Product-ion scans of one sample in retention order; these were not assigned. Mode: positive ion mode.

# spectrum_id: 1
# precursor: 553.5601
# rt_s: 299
         m/z         Int.
    314.2252            5
    313.2249           15
    188.0671            6
    187.0849           13
    170.0585           14
    169.0737            4
    160.0938            9
    159.0910          100
    146.0585            7
    132.0785           10
    130.0637           12
    120.0432            7

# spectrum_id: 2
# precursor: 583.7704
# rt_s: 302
         m/z         Int.
    349.1440            5
    341.2274            5
    314.2240            6
    313.2247           34
    274.1015            7
    231.0969           12
    230.0771            6
    203.1029           17
    202.0837            5
    188.0711            7
    187.0848           24
    185.0891            5
    174.0542            9
    170.0592            7
    169.0753            5
    167.0808            9
    163.0854            8
    160.0923           18
    159.0908          100
    146.0595            9
    140.0692            7
    130.0658            6

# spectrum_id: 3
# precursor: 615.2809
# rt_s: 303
         m/z         Int.
    613.3035           10
    598.2806            5
    597.2748           13
    596.2715           33
    564.2435            6
    522.2379            6
    509.2292            5
    490.2096            8
    315.1671           13
    314.1572           17
    313.1534           77
    301.1525           12
    300.1421           23
    299.1380          100
    297.1282            5
    296.1262           13
    285.1210            9
    281.1257            5
    267.1136           12
    239.1156            5
    225.1020            8
    167.0849            7

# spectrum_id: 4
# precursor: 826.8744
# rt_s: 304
         m/z         Int.
    502.2203            5
    348.1538           12
    342.2236           15
    341.2206           58
    331.1236            9
    314.2295           21
    313.2260           83
    230.0762            9
    224.1096           11
    223.1069           82
    207.0836            6
    206.0799           48
    188.0699           12
    187.0855           27
    174.0543            8
    172.1076            8
    160.0941           12
    159.0906          100
    146.0602           11
    136.0748           21
    130.0636            7
    115.0851            5

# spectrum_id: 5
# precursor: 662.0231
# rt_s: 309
         m/z         Int.
    662.0247          100
    527.2227            4
    457.1603            4
    443.1674            4
    329.1088            5
    315.1349           13
    315.1029            6
    313.1529           12
    301.1499            4
    300.1288            4
    299.1316           11
    287.1339            4
    281.1250            4
    242.1027            4
    233.0950            4
    206.1005            4
    205.0967            4
    190.0843            4
    188.0690            4
    162.0530            4
    129.1006            5
    100.1128           13

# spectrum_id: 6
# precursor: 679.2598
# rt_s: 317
         m/z         Int.
    457.1617           26
    347.1213           10
    341.1373            6
    330.1169           14
    329.1135          100
    327.1343            7
    316.1316           13
    315.1308           78
    305.1172           12
    299.1305            6
    297.0836           15
    269.1374            7
    269.0885           17
    253.0959            7
    233.0916           22
    215.0837            6
    205.0974           14
    188.0716           26
    187.0856            7
    162.0533           10
    129.0979            7
    115.0380           20

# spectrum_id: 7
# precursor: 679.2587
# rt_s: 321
         m/z         Int.
    529.1956            9
    511.1978           12
    475.1656            8
    459.1659            7
    458.1656            9
    457.1586           33
    425.1319           20
    347.1228           10
    341.1124            8
    330.1154           17
    329.1136          100
    315.1340           63
    313.1500           11
    301.1153            7
    297.0848           10
    269.0932           11
    233.0927           18
    229.0945            9
    207.1151            8
    205.0987           20
    188.0696           40
    115.0386           14

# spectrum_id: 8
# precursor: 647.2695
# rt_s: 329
         m/z         Int.
    443.1823           28
    442.1682            9
    441.1667           12
    413.1732            8
    340.1418            8
    329.1497           30
    327.1342            7
    315.1317           11
    315.0945           11
    314.1558           18
    313.1526           63
    301.1595           14
    301.1193           14
    300.1426           17
    299.1383          100
    299.0989            9
    285.1272            8
    270.1186            7
    256.1145            8
    233.0934            9
    191.0799            7
    148.0794            8

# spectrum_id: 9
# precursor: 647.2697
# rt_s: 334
         m/z         Int.
    647.2697           28
    443.1797           11
    441.1651           12
    413.1698            4
    329.1472            5
    327.1327            9
    301.1178            9
    300.1416           20
    299.1379          100
    286.1297            6
    285.1233            5
    255.1120           10
    205.0957            6
    190.0861            6

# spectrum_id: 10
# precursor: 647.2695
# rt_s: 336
         m/z         Int.
    647.2690           21
    443.1798           12
    441.1653           13
    413.1703            4
    329.1481            4
    327.1323           12
    313.1538            7
    301.1175            9
    300.1418           21
    299.1379          100
    286.1310            5
    255.1128           11
    205.0972            5
    190.0850            6

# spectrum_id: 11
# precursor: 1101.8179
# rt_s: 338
         m/z         Int.
    544.2740            9
    440.2108           40
    422.1958           14
    417.2144           25
    416.2140          100
    398.2054           28
    311.1400           13
    276.1357           12
    270.1421           28
    251.1032           14
    248.1236           35
    230.1166           22
    229.1163           10
    223.1102           12
    219.1472           11
    201.1215            9
    169.0966           17
    147.0747           28
    136.0745           59
    130.0476           15
    129.1029           12
    120.0792           43

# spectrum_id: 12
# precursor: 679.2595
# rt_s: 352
         m/z         Int.
    543.2197            7
    501.3496            7
    455.1715            7
    333.1132           11
    330.1512           22
    329.1498          100
    316.1017            7
    315.0958           46
    314.1530            9
    313.1523           25
    301.1518           31
    299.1213            7
    297.1254           18
    269.1260           12
    255.1132           11
    233.0928           28
    205.0903            9
    188.0705           55
    187.0865           10
    162.0887            8
    162.0535            6
    129.1028            8

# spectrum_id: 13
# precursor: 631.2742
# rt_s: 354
         m/z         Int.
    631.2752           18
    611.2845            7
    441.1589            7
    328.1695            7
    327.1696           35
    317.1552            9
    315.1360            8
    315.1007            7
    314.1607           16
    314.1276            9
    313.1542           88
    301.1146           28
    300.1223            7
    299.1376          100
    285.1693            9
    285.1234            8
    284.1058           10
    283.1064           32
    273.1284            7
    271.1410            8
    256.1200            9
    255.1104           17

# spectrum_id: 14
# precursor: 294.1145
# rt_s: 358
         m/z         Int.
    282.0904           11
    281.0996           21
    280.1018          100
    262.0887           29
    234.0949           30
    221.0575            6
    219.0613            9
    218.0679           12
    206.0633           20
    192.0455           47
    191.0547            9
    178.0364            7
    174.0967           11
    173.0954           53
    166.0160           10
    164.0512            7
    164.0166           13
    163.9886            5
    155.0838            7
    145.0983           31
    131.0788            8
    117.0711            8

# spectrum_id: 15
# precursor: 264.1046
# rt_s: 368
         m/z         Int.
    264.1031           53
    236.1099           14
    228.9845            7
    224.1334           22
    223.1336          100
    221.0459            8
    216.9791           14
    207.0676            7
    206.0608           25
    194.0610            8
    193.0571           15
    191.1083            7
    184.0680           17
    177.1334            6
    173.0985            6
    167.0703           48
    153.0535           55
    136.0457            7
    135.0438           50
    123.0464            9
    104.1079            8
     86.0950            9

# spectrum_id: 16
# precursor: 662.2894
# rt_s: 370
         m/z         Int.
    662.2885           10
    457.1958           11
    456.1833            4
    455.1801           14
    427.1855            4
    341.1493            9
    329.1488            4
    315.1341            8
    314.1562           25
    313.1542          100
    300.1456            5
    299.1379            6
    283.1040            4
    255.1124           13
    205.0965            6
    190.0854            7

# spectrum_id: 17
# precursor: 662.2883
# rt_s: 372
         m/z         Int.
    662.2894            7
    457.1965           12
    455.1820           11
    427.1858            5
    341.1497           10
    340.1406            4
    315.1347            8
    314.1575           21
    313.1538          100
    300.1458            6
    299.1353            4
    283.1076            4
    255.1119           14
    205.0960            6
    190.0849            6

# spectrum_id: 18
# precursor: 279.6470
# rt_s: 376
         m/z         Int.
    265.1098            7
    240.0940           15
    217.9763            7
    216.9783           27
    206.0670            8
    198.9666           25
    190.9627           63
    184.0716          100
    181.0249           14
    177.0341            8
    172.9503           25
    162.9494            7
    154.9398            7
    149.0207           15
    146.9978           17
    136.9312           10
    124.9999           65
    118.9197           11
    110.9739            6
    104.1046            9
     98.9818           13
     86.0929            7

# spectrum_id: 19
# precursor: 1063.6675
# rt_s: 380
         m/z         Int.
   1063.6688           25
    546.3434            5
    545.3408           27
    544.3375           95
    526.3266            5
    522.3437            4
    521.3408           26
    520.3373          100
    502.3269            5
    184.0721           43
    104.1062           20

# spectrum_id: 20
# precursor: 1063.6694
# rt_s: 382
         m/z         Int.
   1063.6636           10
    546.3436            5
    545.3414           26
    544.3373           90
    543.3236            6
    542.3197           15
    526.3202            4
    522.3446            4
    521.3409           24
    520.3364          100
    502.3286            5
    483.2469            9
    184.0717           57
    104.1062           29

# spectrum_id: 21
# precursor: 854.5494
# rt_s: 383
         m/z         Int.
    544.3263            5
    543.3235           26
    542.3196          100
    484.2492           21
    483.2466           95
    146.9804            4
    104.1063           33

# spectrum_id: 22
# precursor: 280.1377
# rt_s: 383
         m/z         Int.
    280.1354           28
    266.1140           10
    265.1120           60
    251.0918           15
    250.0889          100
    248.1094            8
    208.0787           10
    184.0716            5
    166.0311           12

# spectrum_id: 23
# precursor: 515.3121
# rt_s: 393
         m/z         Int.
    479.3294            4
    478.3258           16
    478.2604            6
    459.2458          100
    449.1956            5
    334.9586            4
    313.2718           33
    240.0982            5
    216.9774            8
    184.0731            9
    146.9804           16
    104.1058           51

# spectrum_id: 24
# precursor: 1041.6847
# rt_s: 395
         m/z         Int.
   1041.6885           15
    548.3593            5
    547.3564           25
    546.3542           92
    528.3434            5
    497.3410           23
    496.3383          100
    478.3283            5
    184.0722           45
    104.1065           22

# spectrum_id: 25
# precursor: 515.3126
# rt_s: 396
         m/z         Int.
    478.3254           10
    459.2477          100
    459.1661            4
    334.9559            7
    313.2697           31
    216.9758            5
    184.0712           13
    146.9805           18
    109.1010            4
    104.1051           43

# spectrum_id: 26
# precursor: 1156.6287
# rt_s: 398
         m/z         Int.
    546.3433            6
    545.3376           25
    544.3353          100
    542.3198            5
    486.2669            8
    485.2630           42
    146.9812           11

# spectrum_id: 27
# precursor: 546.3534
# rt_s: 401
         m/z         Int.
    546.3549            6
    486.2661           10
    485.2646           24
    339.2920            6
    185.0749            5
    184.0727          100
    146.9817            5
    124.9994            6
    104.1079           20
     86.0964            4

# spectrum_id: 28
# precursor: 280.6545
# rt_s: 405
         m/z         Int.
    250.0922            7
    228.9807           10
    216.9787           46
    214.9695            8
    210.9684            6
    198.9646           29
    190.9629           41
    184.0719          100
    180.9565           11
    172.9510           21
    167.0202            6
    162.9452           19
    154.9433            8
    150.0340            8
    149.0213           56
    136.9307           23
    125.0003           28
    118.9198            8
    112.9916           26
    104.1076           55
    102.9239            6
     86.0980           11

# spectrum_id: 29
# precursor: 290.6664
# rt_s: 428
         m/z         Int.
    163.0387           83
    149.0227          100
    135.0434           13
    133.0281            8
    121.0285            7

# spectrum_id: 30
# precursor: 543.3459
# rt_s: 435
         m/z         Int.
    507.3640            4
    506.3611            9
    488.2830            6
    487.2785          100
    341.3049           29
    299.0608           10
    240.0999            5
    216.9797            4
    184.0723           15
    146.9808           18
    104.1065           48
     86.0956            5

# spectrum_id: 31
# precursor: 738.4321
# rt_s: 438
         m/z         Int.
    541.3038            4
    239.0936           12
    235.1000            8
    191.0739           18
    189.0925            7
    186.0779            4
    185.0711           12
    184.0727          100
    148.0522            4
    147.0465           43
    145.0683            8

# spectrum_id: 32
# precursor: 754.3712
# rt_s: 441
         m/z         Int.
    325.0794            6
    301.0605           18
    300.0602           26
    299.0607          100
    281.0505           19
    191.0704            5
    184.0732           65
    177.1142            6
    147.0464            8
    133.0838            5

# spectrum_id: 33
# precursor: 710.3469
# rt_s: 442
         m/z         Int.
    708.5052            7
    508.3623            6
    339.2122            5
    301.0566           22
    300.0599           23
    299.0604          100
    283.2597            6
    281.0511           15
    239.1467            6
    207.0993            5
    195.0507            7
    191.0738           11
    184.0727           24
    177.1129            8
    147.0478           20
    140.0719            6
    133.0878            7
    129.0800            6
    101.0594            9
     89.0598            6

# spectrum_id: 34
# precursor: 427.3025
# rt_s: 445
         m/z         Int.
    427.2997          100
    419.2526            6
    369.7489            5
    363.2120            5
    361.2010            9
    345.2109           11
    343.1903           18
    337.1795            6
    216.9823            6
    203.0134            6
    197.9503            5
    185.0048            5
    184.0710           23
    183.0373            5
    181.0245            9
    170.9967            8
    163.0160           24
    152.9913            5
    124.9996            6
    119.0853            5
    104.1081            5
     98.9847            7

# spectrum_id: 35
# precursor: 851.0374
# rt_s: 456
         m/z         Int.
    525.2878            4
    481.2633            4
    437.2331            8
    393.2076            5
    310.2745           14
    309.2787          100
    261.1267            4
    221.1399            5
    185.0693            5
    184.0735           75
    147.0495            5
    133.0829            7
     89.0613            9
     87.0459            4

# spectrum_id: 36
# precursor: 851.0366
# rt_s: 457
         m/z         Int.
    504.3400           15
    478.3257            6
    437.2299            6
    375.1925            5
    311.2850            5
    310.2819           25
    309.2773          100
    309.2263            6
    305.1581            5
    293.9740            7
    265.2502            6
    191.0747            6
    185.0729            4
    184.0725           75
    178.1153            4
    177.1142            5
    175.0998            4
    148.0496            4
    147.0457           14
    133.0869           20
    131.0701            6
     89.0538            7

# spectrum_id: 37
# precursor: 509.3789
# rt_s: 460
         m/z         Int.
    509.3790          100
    376.1685            2
    340.2525            8
    339.2528           44
    331.2154            3
    321.2433            3
    318.2479            3
    313.2747            3
    283.1908            3
    247.0871            2
    227.1282            4
    215.1434            3
    211.1278            3
    203.1787            3
    201.1666            3
    193.1196            7
    184.0732            8
    133.0990            4
    108.0867            3
    107.0870            2
    104.1078            7
     82.0753            3

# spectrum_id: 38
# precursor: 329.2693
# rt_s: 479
         m/z         Int.
    264.2709            8
    248.9012            5
    237.2442           11
    236.2361           23
    185.0829            6
    184.0739          100
    124.9971           28
    109.1004            5
    107.0806            5
    102.0910            5
     98.9833            6
     96.0772            6
     95.0823            8
     86.0971            7

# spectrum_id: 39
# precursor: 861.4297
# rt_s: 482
         m/z         Int.
    861.4311          100
    677.5338            5
    657.3646            5
    604.5492            6
    603.5367           18
    578.5218            9
    577.5169            9
    507.3647            5
    478.3298            5
    286.0044            6
    285.0014            7
    283.9978           17
    268.0086            9
    192.0751            5
    185.0763            7
    184.0723           71
    166.0605            4
    149.0434            7
    148.0488            7
    147.0457           34
    146.9805            6
     89.0643            5

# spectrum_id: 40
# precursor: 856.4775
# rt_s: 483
         m/z         Int.
    856.4840            8
    797.5160            9
    357.0607            7
    356.0692           14
    355.0682           26
    284.0027           11
    282.0036            8
    279.1315           15
    235.0979           18
    195.0521            9
    191.0708           40
    189.0982           16
    185.0763           14
    184.0732          100
    177.1146           10
    165.0600            8
    148.0454            9
    147.0466           94
    146.9803           10
    145.0679           15
    133.0838           15
    129.0909            9

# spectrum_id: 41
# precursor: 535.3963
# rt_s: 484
         m/z         Int.
    535.3958            9
    533.3670            5
    405.2980            4
    377.1853            4
    340.2505           20
    339.2498          100
    339.2095            9
    310.2714            6
    309.2709            5
    283.1841            7
    282.2983            5
    251.0523            7
    219.1334            5
    199.1458            4
    189.1626            4
    184.0697           12
    145.1004            4
     97.0653            4

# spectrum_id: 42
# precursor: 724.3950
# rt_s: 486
         m/z         Int.
    504.3599            8
    355.0691           10
    237.1100            5
    235.0994           12
    233.1146            5
    227.0343            5
    225.0408           34
    195.0503           10
    192.0777           13
    191.1199            6
    191.0736           47
    189.0954           19
    185.0709            9
    184.0702          100
    177.1156           11
    148.0487            8
    147.0456           78
    146.0706            7
    145.0694           19
    121.0280            8

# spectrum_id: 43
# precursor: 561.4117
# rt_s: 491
         m/z         Int.
    561.4106          100
    559.3955           19
    559.3616            9
    543.4020            6
    506.3613            5
    362.1451            3
    339.2478           17
    338.2318            6
    337.2294            4
    308.1224            4
    283.1853            5
    281.1752            3
    184.0752           14
    121.0564            5

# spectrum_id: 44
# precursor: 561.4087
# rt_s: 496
         m/z         Int.
    561.4101          100
    559.3984            5
    559.1346            2
    543.4012            4
    340.2624            2
    339.2494            8
    339.2066            2
    337.2260            2
    335.1788            2
    301.1816            2
    284.1893            2
    281.1849            3
    241.0394            2
    239.0536            2
    227.0392            2
    225.0347            2
    201.0047            2
    184.0688            2
     88.1057            2

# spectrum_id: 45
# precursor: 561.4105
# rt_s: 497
         m/z         Int.
    561.4111          100
    559.4063            8
    559.3467            3
    544.4028            4
    543.4064            4
    506.3459            3
    340.2517            5
    339.2466           22
    303.2329            2
    284.1854            4
    283.1870            6
    282.1743            4
    281.1690           15
    251.1270            4
    241.0696            5
    223.0591            2
    197.0800            3
    195.0631            3
    185.0771            3
    184.0724            2
    181.0001            2
    169.0894            2

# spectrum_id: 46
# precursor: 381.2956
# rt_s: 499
         m/z         Int.
    381.2993           42
    239.0595           16
    207.0665           18
    205.0175           35
    203.0212           39
    199.0273           50
    195.0678           21
    190.9991           28
    189.0054          100
    187.0093           23
    186.9896           16
    185.0091           60
    181.0509           27
    174.9897           40
    170.9962           30
    167.0363           41
    159.0107           17
    157.0154           31
    153.0206           22
    149.0106           18
    142.9990           33
    130.9956           30

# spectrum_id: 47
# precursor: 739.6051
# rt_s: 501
         m/z         Int.
    382.2989           27
    381.2968           89
    185.0765            5
    184.0722          100

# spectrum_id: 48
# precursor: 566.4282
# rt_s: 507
         m/z         Int.
    564.4296           13
    563.4249           12
    433.2460           11
    341.3040            5
    341.2577            6
    340.2526           34
    339.2505          100
    247.1652            7
    241.0222            6

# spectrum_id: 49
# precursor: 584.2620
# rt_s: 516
         m/z         Int.
    300.1426           18
    299.1383          100
    286.1306           17
    269.1037            5
    227.1179            6

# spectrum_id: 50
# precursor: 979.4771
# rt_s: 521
         m/z         Int.
    979.4730          100
    629.3677            2
    504.3524            5
    393.9047            3
    359.0255            2
    355.0710            3
    299.0600            4
    283.1730            3
    235.1010            5
    225.0477            3
    193.0684            3
    192.0757            3
    191.0736           14
    190.1012            4
    189.0884            2
    184.0742           17
    165.0583            4
    161.1028            3
    147.0462           17
    145.0679            3
    133.0879            6

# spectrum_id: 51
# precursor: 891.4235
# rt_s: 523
         m/z         Int.
    891.4253          100
    629.5435            3
    628.5435            2
    541.2883            2
    375.2100            2
    341.3086            2
    301.0591            2
    300.0661            3
    299.1400            2
    283.9947            2
    235.0974            2
    195.0518            2
    192.0897            3
    191.0687            6
    189.0972            4
    184.0758            8
    177.1103            3
    149.0461            3
    148.0494            4
    147.0494            7
    145.0640            2
    133.0863            2

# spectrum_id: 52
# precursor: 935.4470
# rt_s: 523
         m/z         Int.
    935.4563          100
    669.1064            6
    569.3072            6
    305.9825            9
    299.0623            7
    278.9493            6
    235.1075            6
    195.0536            7
    192.0734            9
    191.0708            7
    184.0770           12
    175.0869            6
    167.0556            6
    165.0589           12
    153.0802            6
    151.0817            6
    148.0457           10
    147.0452           38
    146.9833            6
    145.0647            7
    133.0839           12
    104.1055            6

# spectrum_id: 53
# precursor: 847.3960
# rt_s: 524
         m/z         Int.
    847.3973          100
    191.0729            6
    185.0802            5
    184.0730           95
    147.0476            5

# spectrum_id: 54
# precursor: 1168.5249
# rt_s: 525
         m/z         Int.
    586.2665            5
    585.2660           25
    584.2622           70
    300.1425           16
    299.1375          100
    287.1369            6
    286.1307           32

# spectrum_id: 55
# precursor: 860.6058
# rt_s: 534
         m/z         Int.
    843.5957            4
    842.5886            6
    603.5267            4
    519.4980           23
    518.4941           33
    502.5009            7
    501.4930            4
    500.4813            8
    283.9968            5
    280.2627           19
    264.2646            5
    263.2577           18
    262.2513          100
    250.2491           10
    184.0725           42
    147.0443            9

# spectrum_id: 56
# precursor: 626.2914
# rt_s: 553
         m/z         Int.
    624.0273           27
    623.0311          100
    559.0201            6
    541.0107           18
    478.9891            5
    393.9767            7
    290.9374            5
    133.0830            4

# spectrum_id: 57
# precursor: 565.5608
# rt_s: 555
         m/z         Int.
    327.3364            8
    311.3110           14
    310.3065          100
    309.3226           12
    299.3052           24
    283.2813           28
    282.2767           96
    281.2923           14
    159.1149            4
    157.0999            4
    145.0992            7
    133.0992            5

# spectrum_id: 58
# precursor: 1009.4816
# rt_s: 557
         m/z         Int.
   1009.4678          100
   1007.4841            3
    921.5522            2
    628.0988            2
    619.4900            3
    406.9018            2
    405.9013            4
    389.9001            3
    235.0991            2
    225.0432            2
    220.0982            2
    206.0518            2
    195.0486            3
    193.0639            2
    192.0721            2
    191.0694            8
    188.1032            2
    177.1095            4
    166.0876            2
    147.0462           12
    133.0733            2
    103.0208            3

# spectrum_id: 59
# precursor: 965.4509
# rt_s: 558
         m/z         Int.
    965.4395          100
    963.4848            2
    867.7263            2
    497.2780            2
    379.9355            2
    300.0674            3
    240.0952            2
    235.0968            5
    225.0435            4
    192.0734            3
    191.0741           10
    190.0952            3
    189.0951            6
    184.0688            3
    177.1101            6
    168.0497            2
    165.0546            2
    147.0480           22
    145.0683            4
    133.0840            4
     90.0606            2

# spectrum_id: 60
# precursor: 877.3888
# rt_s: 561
         m/z         Int.
    877.3898           59
    189.0901            4
    185.0744            6
    184.0720          100
    177.1144            5
    148.0471            4
    147.0452           13
    145.0706            5
    133.0865            7

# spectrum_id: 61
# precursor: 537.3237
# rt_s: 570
         m/z         Int.
    499.2708           13
    422.2389            4
    421.2350           13
    367.1660            6
    366.1689           20
    365.1683          100
    365.1150            7
    310.1079           13
    309.1046           90
    307.1096            5
    299.3033            7
    283.2838            9
    282.2791           29
    281.2906            7
    280.2719            4
    271.0518            5
    264.2709            5
    255.0480            4
    254.0459           14
    253.0434           78
    147.1205            7

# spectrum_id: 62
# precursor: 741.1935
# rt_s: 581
         m/z         Int.
    600.5005           11
    599.4999           19
    429.0818            7
    416.0402            7
    415.0348           21
    361.0222            8
    360.0336           14
    359.0280           37
    355.0680           15
    344.9790           21
    313.2673           13
    301.0571           17
    300.0616           22
    299.0607           94
    285.0127           13
    281.0500           12
    239.0925           27
    225.0430           29
    184.0714          100
    168.0559            7
    167.0544           32
    149.0422           14

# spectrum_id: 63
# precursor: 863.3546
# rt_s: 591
         m/z         Int.
    863.3560          100
    603.5345            8
    577.5172            6
    525.2695            6
    520.5095            9
    463.2400            6
    430.0823            6
    355.0821           10
    295.0936            6
    225.0405            6
    191.0746           17
    189.0945            8
    184.0744           31
    177.1169            9
    148.0452           10
    147.0486           43
    146.9799            6
    145.0653           15
    133.0873           14
    121.0315            7
     89.0639            6
     86.0961            7

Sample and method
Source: Homo sapiens
Acquired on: maXis
Study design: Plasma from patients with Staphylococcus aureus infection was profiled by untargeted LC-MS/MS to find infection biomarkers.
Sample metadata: material: plasma
Project: S aureus infection biomarkers
Accession: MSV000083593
